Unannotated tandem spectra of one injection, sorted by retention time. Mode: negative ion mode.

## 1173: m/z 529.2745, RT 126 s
idx	mz	RelativeIntensity
1	74.006	33
2	157.077	33
3	192.042	33
4	307.255	33
5	332.260	33
6	351.260	100
7	361.245	33
8	385.256	67
9	385.264	33
10	407.230	33

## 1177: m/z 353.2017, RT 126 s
idx	mz	RelativeIntensity
1	59.014	13
2	79.958	79
3	80.966	19
4	93.036	100
5	147.044	13
6	165.061	13
7	195.046	40
8	271.073	44
9	273.094	38
10	289.088	63

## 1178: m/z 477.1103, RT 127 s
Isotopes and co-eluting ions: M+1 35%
idx	mz	RelativeIntensity
1	61.989	7
2	74.004	12
3	78.957	7
4	121.027	9
5	171.058	5
6	192.048	100
7	192.071	5
8	284.268	12
9	287.140	7
10	353.043	16

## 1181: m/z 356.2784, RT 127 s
idx	mz	RelativeIntensity
1	59.017	25
2	74.027	34
3	121.945	8
4	134.047	100
5	165.056	8
6	174.057	25
7	240.081	8
8	256.111	8
9	268.274	8
10	294.250	17

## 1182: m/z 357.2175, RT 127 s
idx	mz	RelativeIntensity
1	59.012	100
2	61.988	25
3	74.018	25
4	79.958	25
5	107.037	25
6	111.056	25
7	134.046	75
8	165.052	25
9	241.070	50
10	279.240	50

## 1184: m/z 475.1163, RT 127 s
idx	mz	RelativeIntensity
1	61.990	33
2	121.030	11
3	149.053	11
4	192.048	100
5	255.123	22
6	263.043	11
7	277.014	11
8	281.253	11
9	282.256	33
10	283.257	11

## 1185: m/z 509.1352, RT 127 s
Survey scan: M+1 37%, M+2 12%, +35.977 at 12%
idx	mz	RelativeIntensity
1	114.038	25
2	121.027	6
3	169.097	25
4	255.105	12
5	281.060	12
6	281.249	53
7	283.274	12
8	287.135	100
9	311.081	12
10	355.078	12

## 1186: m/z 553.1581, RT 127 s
idx	mz	RelativeIntensity
1	149.058	25
2	165.058	50
3	169.099	25
4	192.040	25
5	215.073	25
6	221.015	25
7	281.239	50
8	287.125	50
9	287.140	100
10	328.231	50

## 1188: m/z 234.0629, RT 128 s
idx	mz	RelativeIntensity
1	61.987	33
2	67.027	67
3	79.962	33
4	90.008	33
5	95.012	67
6	119.042	67
7	145.060	67
8	148.032	67
9	164.054	67
10	191.046	100

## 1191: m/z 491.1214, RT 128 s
idx	mz	RelativeIntensity
1	61.990	49
2	74.009	33
3	192.051	100
4	238.255	33
5	250.249	33
6	307.257	33
7	307.284	65
8	339.263	33
9	351.250	33
10	351.265	33

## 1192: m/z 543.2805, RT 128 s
idx	mz	RelativeIntensity
1	96.961	50
2	152.998	50
3	180.032	50
4	192.046	50
5	196.031	50
6	240.233	50
7	287.130	100
8	324.216	50
9	351.258	50
10	365.098	50

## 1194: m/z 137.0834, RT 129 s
idx	mz	RelativeIntensity
1	93.039	100

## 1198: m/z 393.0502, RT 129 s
idx	mz	RelativeIntensity
1	59.012	100
2	74.003	50
3	98.002	50
4	166.056	50
5	171.056	50
6	192.053	100
7	194.059	50

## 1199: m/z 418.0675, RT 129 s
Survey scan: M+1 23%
idx	mz	RelativeIntensity
1	59.013	4
2	61.983	13
3	61.990	13
4	74.006	22
5	107.047	4
6	158.052	4
7	171.052	9
8	180.059	4
9	192.048	100
10	255.112	9

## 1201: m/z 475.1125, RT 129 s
idx	mz	RelativeIntensity
1	61.988	50
2	192.042	50
3	281.253	50
4	287.135	100
5	397.028	50

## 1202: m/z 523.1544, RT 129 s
idx	mz	RelativeIntensity
1	87.007	33
2	281.244	33
3	287.147	100
4	387.081	33
5	475.258	33

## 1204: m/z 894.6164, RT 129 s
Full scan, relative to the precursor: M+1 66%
idx	mz	RelativeIntensity
1	91.055	24
2	135.041	24
3	255.228	16
4	689.164	16
5	689.493	32
6	689.515	24
7	689.544	62
8	744.551	100
9	820.569	32
10	894.607	44

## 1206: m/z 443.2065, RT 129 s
idx	mz	RelativeIntensity
1	74.006	16
2	192.050	49
3	253.051	16
4	300.068	16
5	327.135	16
6	351.247	16
7	385.240	16
8	397.005	33
9	397.033	100
10	398.044	33

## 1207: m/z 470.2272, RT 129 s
idx	mz	RelativeIntensity
1	59.010	14
2	61.983	14
3	61.989	43
4	192.048	43
5	225.139	14
6	307.277	57
7	351.265	100
8	352.262	29
9	385.251	29
10	470.226	29

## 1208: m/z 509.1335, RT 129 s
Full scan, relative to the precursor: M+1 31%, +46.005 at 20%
idx	mz	RelativeIntensity
1	114.035	10
2	119.942	21
3	169.095	41
4	174.061	21
5	281.256	100
6	287.137	51
7	311.087	21
8	351.263	21
9	365.104	21
10	470.223	21

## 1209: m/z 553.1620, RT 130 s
idx	mz	RelativeIntensity
1	61.986	25
2	147.044	25
3	149.065	50
4	165.049	100
5	192.048	50
6	221.026	50
7	255.107	25
8	281.234	50
9	287.142	100
10	409.266	50

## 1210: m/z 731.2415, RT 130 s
idx	mz	RelativeIntensity
1	253.216	56
2	255.231	100
3	256.237	45
4	267.228	56
5	268.235	45
6	281.242	56
7	281.256	56
8	282.251	56
9	287.137	56
10	365.117	70

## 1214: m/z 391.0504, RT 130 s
idx	mz	RelativeIntensity
1	59.014	26
2	61.989	26
3	74.006	52
4	192.050	100
5	255.233	13
6	315.035	13

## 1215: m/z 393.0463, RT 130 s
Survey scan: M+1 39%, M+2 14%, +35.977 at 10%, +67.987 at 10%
idx	mz	RelativeIntensity
1	59.016	40
2	61.986	20
3	74.011	40
4	171.051	20
5	192.050	100
6	194.059	60
7	194.937	20
8	251.997	20

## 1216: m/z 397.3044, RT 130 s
idx	mz	RelativeIntensity
1	59.016	50
2	61.987	100
3	62.984	50
4	121.034	50
5	130.093	50
6	143.112	50
7	192.050	100
8	397.299	50

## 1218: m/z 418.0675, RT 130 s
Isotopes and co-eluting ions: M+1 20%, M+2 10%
idx	mz	RelativeIntensity
1	61.989	49
2	74.007	52
3	110.983	15
4	117.035	5
5	158.988	5
6	171.060	25
7	180.063	10
8	192.048	100
9	193.052	5
10	409.266	81

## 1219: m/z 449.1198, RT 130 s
idx	mz	RelativeIntensity
1	61.990	40
2	74.007	20
3	117.955	20
4	149.054	20
5	174.056	40
6	192.048	100
7	255.107	40
8	287.142	60
9	361.109	100
10	409.275	40

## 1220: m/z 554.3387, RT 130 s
idx	mz	RelativeIntensity
1	61.993	20
2	152.995	20
3	169.101	20
4	255.233	100
5	255.242	40
6	281.256	40
7	288.136	40
8	329.248	60
9	361.099	40
10	480.308	80

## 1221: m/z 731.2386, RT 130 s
idx	mz	RelativeIntensity
1	253.214	29
2	254.213	29
3	255.237	100
4	256.231	29
5	267.230	43
6	268.240	29
7	281.244	72
8	282.256	58
9	287.142	58
10	365.107	43

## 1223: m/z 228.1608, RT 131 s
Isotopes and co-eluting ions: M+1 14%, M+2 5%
idx	mz	RelativeIntensity
1	61.993	100
2	69.012	50
3	79.961	50
4	96.957	50
5	146.030	50
6	148.025	100
7	148.032	50
8	167.146	100
9	211.137	100

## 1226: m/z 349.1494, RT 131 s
idx	mz	RelativeIntensity
1	41.999	50
2	59.013	50
3	61.991	100
4	74.026	100
5	121.038	50
6	130.062	50
7	133.023	50
8	138.023	50
9	217.068	50
10	222.015	50

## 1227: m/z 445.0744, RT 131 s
idx	mz	RelativeIntensity
1	61.990	33
2	72.009	33
3	78.920	33
4	89.024	33
5	167.002	33
6	174.057	33
7	192.050	100
8	194.041	33
9	223.025	67
10	307.274	67

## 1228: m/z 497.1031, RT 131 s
idx	mz	RelativeIntensity
1	74.004	25
2	171.984	25
3	192.048	100
4	289.086	25
5	289.103	25
6	333.081	25
7	351.250	25

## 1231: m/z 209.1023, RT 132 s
idx	mz	RelativeIntensity
1	59.012	50
2	88.041	100
3	108.055	50
4	121.030	50
5	137.082	50

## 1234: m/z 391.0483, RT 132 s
idx	mz	RelativeIntensity
1	59.015	4
2	61.987	8
3	71.992	4
4	74.008	36
5	171.058	12
6	192.050	100
7	249.998	4
8	255.231	8
9	268.258	4
10	289.096	8

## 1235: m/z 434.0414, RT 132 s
idx	mz	RelativeIntensity
1	61.986	13
2	61.990	13
3	74.003	27
4	74.008	13
5	141.017	7
6	171.056	7
7	192.048	100
8	269.041	7
9	372.096	7
10	375.016	7

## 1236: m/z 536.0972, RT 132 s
idx	mz	RelativeIntensity
1	74.006	50
2	146.959	25
3	174.054	25
4	175.056	25
5	180.034	25
6	192.048	100
7	192.063	25
8	255.233	50
9	289.098	25
10	311.295	25

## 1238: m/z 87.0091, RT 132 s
idx	mz	RelativeIntensity
1	41.003	100

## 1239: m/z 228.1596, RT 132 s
idx	mz	RelativeIntensity
1	61.986	17
2	69.011	34
3	79.957	100
4	96.961	17
5	98.003	17
6	148.027	85
7	167.139	34
8	211.131	34
9	228.158	17

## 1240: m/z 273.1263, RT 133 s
idx	mz	RelativeIntensity
1	59.010	67
2	61.987	67
3	74.024	100
4	96.039	33
5	109.044	33
6	113.026	33
7	124.050	33
8	129.052	33
9	148.022	33
10	165.054	33

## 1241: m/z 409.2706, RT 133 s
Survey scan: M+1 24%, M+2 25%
idx	mz	RelativeIntensity
1	78.960	19
2	110.986	45
3	130.059	2
4	167.010	4
5	186.122	2
6	192.046	2
7	255.228	2
8	377.240	16
9	377.272	2
10	409.266	100

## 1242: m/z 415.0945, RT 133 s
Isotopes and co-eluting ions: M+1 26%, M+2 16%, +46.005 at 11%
idx	mz	RelativeIntensity
1	59.017	12
2	71.988	5
3	74.004	50
4	87.011	5
5	110.988	5
6	171.056	12
7	174.055	5
8	192.050	100
9	337.282	7
10	409.266	24

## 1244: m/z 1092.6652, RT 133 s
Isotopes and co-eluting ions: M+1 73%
idx	mz	RelativeIntensity
1	74.004	20
2	192.048	100
3	287.140	20
4	289.100	80
5	333.063	20
6	333.078	80
7	387.101	20
8	721.170	40
9	721.211	40
10	721.491	40

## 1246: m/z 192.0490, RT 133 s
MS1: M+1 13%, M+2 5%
idx	mz	RelativeIntensity
1	71.988	16
2	74.009	100
3	94.031	4
4	134.029	8
5	177.034	8

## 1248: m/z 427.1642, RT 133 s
idx	mz	RelativeIntensity
1	59.009	7
2	61.989	100
3	74.006	21
4	74.023	7
5	165.054	7
6	171.052	7
7	192.048	7
8	235.145	7
9	349.325	21
10	393.310	21

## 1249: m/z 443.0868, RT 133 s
idx	mz	RelativeIntensity
1	61.988	10
2	74.006	31
3	74.014	20
4	87.005	10
5	113.070	10
6	192.050	83
7	253.136	20
8	397.014	100
9	398.025	31
10	407.233	20

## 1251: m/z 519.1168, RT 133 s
idx	mz	RelativeIntensity
1	192.044	100
2	192.052	50
3	194.936	50
4	287.133	50
5	289.084	50
6	375.021	50
7	436.276	50
8	437.307	100
9	459.333	50
10	519.118	100

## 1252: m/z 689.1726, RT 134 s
idx	mz	RelativeIntensity
1	74.007	11
2	78.958	11
3	192.046	71
4	227.200	21
5	253.219	54
6	254.215	32
7	281.242	21
8	289.098	54
9	548.130	43
10	689.165	100

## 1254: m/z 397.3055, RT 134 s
idx	mz	RelativeIntensity
1	59.014	27
2	61.988	100
3	74.023	15
4	96.960	15
5	130.088	70
6	143.117	96
7	226.224	12
8	319.276	15
9	353.312	51
10	363.267	12

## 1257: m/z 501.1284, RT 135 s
idx	mz	RelativeIntensity
1	61.986	12
2	74.006	24
3	78.958	12
4	92.924	12
5	97.037	12
6	192.050	100
7	196.039	36
8	255.228	36
9	304.230	36
10	501.133	24

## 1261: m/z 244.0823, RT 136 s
idx	mz	RelativeIntensity
1	61.986	50
2	99.040	50
3	99.051	50
4	110.060	100
5	116.930	50
6	148.047	50
7	158.071	50

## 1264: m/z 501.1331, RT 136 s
idx	mz	RelativeIntensity
1	61.991	23
2	71.994	12
3	112.995	12
4	171.058	23
5	192.048	100
6	196.039	12
7	239.082	12
8	277.100	12
9	304.223	12
10	337.268	12

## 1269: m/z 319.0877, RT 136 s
idx	mz	RelativeIntensity
1	59.017	19
2	61.988	100
3	116.925	19
4	129.106	9
5	165.056	19
6	171.135	9
7	176.980	9
8	191.034	9
9	216.129	9

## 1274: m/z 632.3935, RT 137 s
idx	mz	RelativeIntensity
1	61.986	50
2	171.104	75
3	228.205	25
4	231.030	25
5	253.216	50
6	281.246	75
7	287.144	25
8	368.357	25
9	378.244	25
10	632.401	100

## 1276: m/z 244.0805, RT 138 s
idx	mz	RelativeIntensity
1	99.048	100
2	110.063	50

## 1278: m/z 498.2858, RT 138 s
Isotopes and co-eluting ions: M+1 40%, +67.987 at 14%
idx	mz	RelativeIntensity
1	59.013	10
2	74.025	10
3	174.052	5
4	192.048	5
5	196.035	5
6	301.194	5
7	396.154	5
8	498.284	100

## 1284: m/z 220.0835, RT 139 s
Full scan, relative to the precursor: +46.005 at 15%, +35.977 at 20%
idx	mz	RelativeIntensity
1	149.059	100

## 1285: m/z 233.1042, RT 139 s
idx	mz	RelativeIntensity
1	42.001	50
2	59.010	50
3	125.038	50
4	136.936	50
5	148.051	50
6	153.064	100
7	154.942	50
8	196.895	50
9	214.906	50

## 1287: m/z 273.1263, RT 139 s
idx	mz	RelativeIntensity
1	59.013	33
2	61.986	33
3	74.021	33
4	124.054	100
5	126.125	33
6	171.052	33

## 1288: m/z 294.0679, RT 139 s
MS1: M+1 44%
idx	mz	RelativeIntensity
1	92.929	50
2	124.049	100
3	294.064	50

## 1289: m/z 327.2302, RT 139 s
idx	mz	RelativeIntensity
1	91.053	100
2	291.192	100

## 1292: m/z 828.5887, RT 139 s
idx	mz	RelativeIntensity
1	281.244	7
2	283.236	7
3	327.226	33
4	329.242	7
5	700.517	7
6	746.489	12
7	750.568	7
8	754.565	58
9	774.535	100
10	778.568	9

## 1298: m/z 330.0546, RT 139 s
idx	mz	RelativeIntensity
1	59.012	50
2	74.026	50
3	124.054	100

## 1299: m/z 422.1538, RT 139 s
idx	mz	RelativeIntensity
1	61.988	33
2	124.047	33
3	165.056	100
4	196.033	33
5	287.128	33

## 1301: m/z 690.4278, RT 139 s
idx	mz	RelativeIntensity
1	224.080	17
2	227.204	68
3	253.205	17
4	255.228	34
5	281.246	100
6	506.321	68
7	690.430	51

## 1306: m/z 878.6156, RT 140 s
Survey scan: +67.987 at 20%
idx	mz	RelativeIntensity
1	327.226	8
2	355.261	8
3	778.540	15
4	778.564	22
5	796.577	32
6	796.604	34
7	804.564	100
8	870.563	15
9	870.613	15
10	878.608	15

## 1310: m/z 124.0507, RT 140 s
idx	mz	RelativeIntensity
1	61.985	100
2	61.994	100
3	79.958	50

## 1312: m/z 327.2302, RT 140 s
idx	mz	RelativeIntensity
1	124.049	100
2	170.992	33
3	196.074	33
4	219.839	33
5	283.224	33

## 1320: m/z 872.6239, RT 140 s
idx	mz	RelativeIntensity
1	87.011	9
2	281.244	9
3	702.538	12
4	776.558	20
5	794.563	59
6	798.593	100
7	799.625	9
8	868.570	14
9	868.608	9
10	872.625	19

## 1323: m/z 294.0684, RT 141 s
idx	mz	RelativeIntensity
1	61.991	100
2	124.055	100
3	237.109	100

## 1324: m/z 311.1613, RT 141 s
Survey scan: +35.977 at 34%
idx	mz	RelativeIntensity
1	59.014	100
2	121.033	100
3	165.052	100
4	274.875	100

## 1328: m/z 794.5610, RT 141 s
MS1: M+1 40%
idx	mz	RelativeIntensity
1	281.251	21
2	303.228	17
3	305.253	45
4	327.234	13
5	478.277	13
6	714.502	17
7	742.540	17
8	744.543	100
9	788.495	65
10	788.530	36

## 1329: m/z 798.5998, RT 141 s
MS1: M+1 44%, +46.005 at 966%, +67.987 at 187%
idx	mz	RelativeIntensity
1	255.230	6
2	281.249	25
3	303.228	9
4	305.245	12
5	309.282	9
6	724.520	12
7	744.536	27
8	788.558	9
9	794.563	60
10	798.592	100

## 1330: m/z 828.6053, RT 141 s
idx	mz	RelativeIntensity
1	61.986	4
2	281.246	17
3	746.508	26
4	754.565	100
5	755.561	6
6	778.528	6
7	794.555	10
8	798.592	22
9	798.624	16
10	828.615	14

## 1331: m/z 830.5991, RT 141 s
idx	mz	RelativeIntensity
1	281.253	14
2	746.473	9
3	746.500	31
4	746.535	14
5	748.517	12
6	754.565	60
7	756.558	100
8	770.563	24
9	828.505	12
10	828.607	12

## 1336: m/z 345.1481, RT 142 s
idx	mz	RelativeIntensity
1	74.026	40
2	111.061	20
3	166.121	40
4	178.124	20
5	217.135	40
6	235.145	100
7	267.168	20
8	299.175	40

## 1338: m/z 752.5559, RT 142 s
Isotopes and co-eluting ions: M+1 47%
idx	mz	RelativeIntensity
1	279.233	4
2	282.258	2
3	283.239	15
4	303.228	7
5	327.229	41
6	328.233	2
7	436.273	11
8	746.504	100
9	747.514	14
10	752.563	20

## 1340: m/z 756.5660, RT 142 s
idx	mz	RelativeIntensity
1	253.214	5
2	267.230	10
3	279.235	8
4	281.253	35
5	305.248	8
6	492.339	8
7	746.523	16
8	752.551	16
9	754.565	45
10	756.558	100

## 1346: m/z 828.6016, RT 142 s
idx	mz	RelativeIntensity
1	281.249	32
2	282.246	2
3	506.321	2
4	746.500	6
5	754.572	18
6	755.580	2
7	768.551	3
8	770.563	100
9	771.569	8
10	828.607	3

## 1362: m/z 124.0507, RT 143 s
idx	mz	RelativeIntensity
1	61.988	100
2	79.954	50

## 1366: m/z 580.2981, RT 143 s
idx	mz	RelativeIntensity
1	168.039	9
2	171.106	34
3	201.111	17
4	224.067	9
5	255.231	17
6	255.240	17
7	281.253	100
8	282.244	26
9	480.307	17
10	506.321	100

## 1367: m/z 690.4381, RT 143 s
idx	mz	RelativeIntensity
1	125.093	9
2	168.044	9
3	201.109	28
4	227.200	37
5	255.224	18
6	255.235	28
7	281.258	37
8	506.321	37
9	631.355	18
10	690.434	100

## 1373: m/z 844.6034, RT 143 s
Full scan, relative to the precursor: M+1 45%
idx	mz	RelativeIntensity
1	281.249	9
2	756.558	3
3	770.563	100
4	771.573	7
5	844.591	8

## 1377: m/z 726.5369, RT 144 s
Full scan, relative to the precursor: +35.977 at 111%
idx	mz	RelativeIntensity
1	253.219	4
2	259.240	4
3	279.230	5
4	281.253	28
5	303.229	62
6	304.233	4
7	436.267	7
8	722.499	100
9	723.511	10
10	726.531	75

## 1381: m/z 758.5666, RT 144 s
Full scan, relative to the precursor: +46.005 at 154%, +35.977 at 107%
idx	mz	RelativeIntensity
1	253.221	6
2	255.235	11
3	267.232	9
4	281.244	63
5	282.251	9
6	445.268	9
7	742.525	70
8	743.540	12
9	756.539	29
10	758.558	100

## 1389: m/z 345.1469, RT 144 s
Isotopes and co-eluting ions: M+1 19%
idx	mz	RelativeIntensity
1	59.012	33
2	74.015	33
3	74.026	100
4	111.051	33
5	125.068	33
6	150.125	33
7	166.128	67
8	235.151	100
9	267.170	100
10	299.151	67

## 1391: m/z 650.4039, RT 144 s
idx	mz	RelativeIntensity
1	129.060	100
2	138.974	50
3	187.093	50
4	201.109	50
5	255.224	100
6	591.324	50

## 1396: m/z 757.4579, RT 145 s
idx	mz	RelativeIntensity
1	253.212	2
2	255.228	12
3	281.246	38
4	282.253	3
5	480.301	3
6	716.498	3
7	716.544	1
8	742.215	1
9	744.548	100
10	745.564	8

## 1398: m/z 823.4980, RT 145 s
idx	mz	RelativeIntensity
1	61.988	14
2	227.200	4
3	281.242	11
4	301.213	4
5	303.231	30
6	690.508	9
7	744.552	5
8	764.518	100
9	765.520	9
10	771.562	7

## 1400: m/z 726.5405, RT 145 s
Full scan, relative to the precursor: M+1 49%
idx	mz	RelativeIntensity
1	253.219	4
2	265.219	2
3	279.230	4
4	279.242	2
5	279.249	2
6	281.256	54
7	282.249	4
8	307.272	6
9	462.289	6
10	726.534	100

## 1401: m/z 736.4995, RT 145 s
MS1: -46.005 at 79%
idx	mz	RelativeIntensity
1	253.214	8
2	255.233	10
3	281.256	29
4	301.216	27
5	303.224	30
6	662.453	13
7	662.485	10
8	726.492	18
9	726.538	72
10	736.491	100

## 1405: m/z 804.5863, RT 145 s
idx	mz	RelativeIntensity
1	255.235	7
2	267.228	5
3	281.246	10
4	716.521	12
5	730.543	100
6	731.546	9
7	744.547	22
8	790.540	4
9	794.516	3
10	794.551	4

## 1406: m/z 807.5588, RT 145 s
idx	mz	RelativeIntensity
1	61.987	22
2	255.231	8
3	267.232	9
4	281.246	8
5	730.554	100
6	731.527	8
7	744.532	10
8	744.555	11
9	804.596	12
10	807.552	12

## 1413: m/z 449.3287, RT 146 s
idx	mz	RelativeIntensity
1	61.988	20
2	78.961	20
3	169.097	40
4	361.090	20
5	361.109	60
6	362.119	20
7	449.324	100

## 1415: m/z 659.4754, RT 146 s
idx	mz	RelativeIntensity
1	78.955	15
2	153.002	15
3	196.041	15
4	253.203	30
5	255.233	100
6	281.249	45
7	283.253	30
8	391.228	30
9	417.227	30
10	480.314	30

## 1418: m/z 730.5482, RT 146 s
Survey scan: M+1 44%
idx	mz	RelativeIntensity
1	227.197	3
2	241.221	9
3	253.216	15
4	255.233	34
5	267.232	17
6	281.244	24
7	492.339	4
8	688.486	7
9	688.523	9
10	730.543	100

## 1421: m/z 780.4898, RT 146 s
idx	mz	RelativeIntensity
1	61.990	1
2	255.231	7
3	281.249	22
4	282.253	2
5	480.301	4
6	506.315	1
7	730.547	3
8	742.540	3
9	744.544	100
10	745.549	7

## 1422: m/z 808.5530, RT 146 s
idx	mz	RelativeIntensity
1	61.990	15
2	281.251	6
3	706.521	6
4	726.534	12
5	726.553	9
6	730.547	15
7	734.555	9
8	744.544	100
9	745.556	24
10	780.569	12

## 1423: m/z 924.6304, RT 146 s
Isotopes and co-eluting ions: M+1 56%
idx	mz	RelativeIntensity
1	165.054	100
2	726.534	10
3	734.574	10
4	744.536	28
5	744.590	10
6	745.526	10
7	780.514	10
8	780.561	10
9	808.491	10
10	924.636	14

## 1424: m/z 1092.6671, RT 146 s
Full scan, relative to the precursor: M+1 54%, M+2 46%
idx	mz	RelativeIntensity
1	165.052	67
2	192.053	67
3	333.078	100
4	730.512	33
5	734.574	33
6	744.532	67
7	924.572	67
8	924.597	67
9	924.623	67
10	1092.681	100

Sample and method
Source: Homo sapiens
Instrument: ABI Sciex 6600 TripleTOF
Preparation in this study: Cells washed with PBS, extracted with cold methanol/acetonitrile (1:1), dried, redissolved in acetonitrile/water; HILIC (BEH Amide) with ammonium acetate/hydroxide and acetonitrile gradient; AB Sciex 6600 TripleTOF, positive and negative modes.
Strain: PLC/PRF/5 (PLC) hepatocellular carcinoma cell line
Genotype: wild type
Material: Cultured cells
Sample: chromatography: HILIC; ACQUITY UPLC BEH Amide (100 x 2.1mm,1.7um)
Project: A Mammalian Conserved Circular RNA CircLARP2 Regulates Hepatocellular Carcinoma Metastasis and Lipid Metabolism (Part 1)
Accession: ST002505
